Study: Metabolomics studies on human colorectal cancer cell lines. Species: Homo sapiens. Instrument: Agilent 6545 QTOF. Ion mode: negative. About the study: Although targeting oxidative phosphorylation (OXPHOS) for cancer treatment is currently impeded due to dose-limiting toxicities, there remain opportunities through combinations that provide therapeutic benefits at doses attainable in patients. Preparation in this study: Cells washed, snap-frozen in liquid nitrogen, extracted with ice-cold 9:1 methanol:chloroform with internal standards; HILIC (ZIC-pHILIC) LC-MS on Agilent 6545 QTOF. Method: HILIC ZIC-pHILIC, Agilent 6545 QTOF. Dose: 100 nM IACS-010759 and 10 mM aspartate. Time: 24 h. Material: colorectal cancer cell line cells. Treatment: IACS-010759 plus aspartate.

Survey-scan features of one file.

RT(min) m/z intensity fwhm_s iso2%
14.14 189.033 2.9e3 69 -
14.14 331.000 2.8e3 31 -
14.14 174.971 2.7e3 11 -
14.15 212.041 3.7e3 21 -
14.17 235.007 3.6e3 103 -
14.19 96.990 2.6e3 11 -
14.22 352.097 6.7e3 8 -
14.22 295.002 2.0e3 17 -
14.23 212.023 6.1e3 23 -
14.23 177.040 4.8e3 28 -
14.24 177.056 2.2e3 32 -
14.27 311.188 2.3e3 25 -
14.28 231.004 3.5e3 118 -
14.29 603.987 2.7e3 5 -
14.31 174.957 4.5e3 25 -
14.31 313.951 4.3e3 31 -
14.31 294.903 2.2e3 95 -
14.32 352.097 6.8e3 9 -
14.32 288.020 2.1e3 20 -
14.32 201.076 1.9e3 40 -
14.33 394.997 3.6e3 20 -
14.35 115.059 3.6e3 20 -
14.36 560.899 7.2e3 10 -
14.36 205.083 2.6e3 18 -
14.37 188.956 2.1e3 89 -
14.38 188.939 4.6e3 78 -
14.40 444.996 2.8e3 11 -
14.40 223.170 2.4e3 33 -
14.40 1007.000 2.1e3 40 -
14.41 174.956 4.2e3 5 -
14.42 251.100 3.8e3 16 -
14.42 154.052 2.6e3 67 -
14.42 247.455 2.4e3 12 -
14.45 111.001 3.0e3 87 -
14.45 173.081 2.4e3 13 -
14.45 544.991 2.3e3 4 -
14.45 189.035 2.0e3 24 -
14.46 326.030 2.9e3 11 -
14.46 156.946 2.2e3 12 -
14.47 435.106 2.8e3 8 -
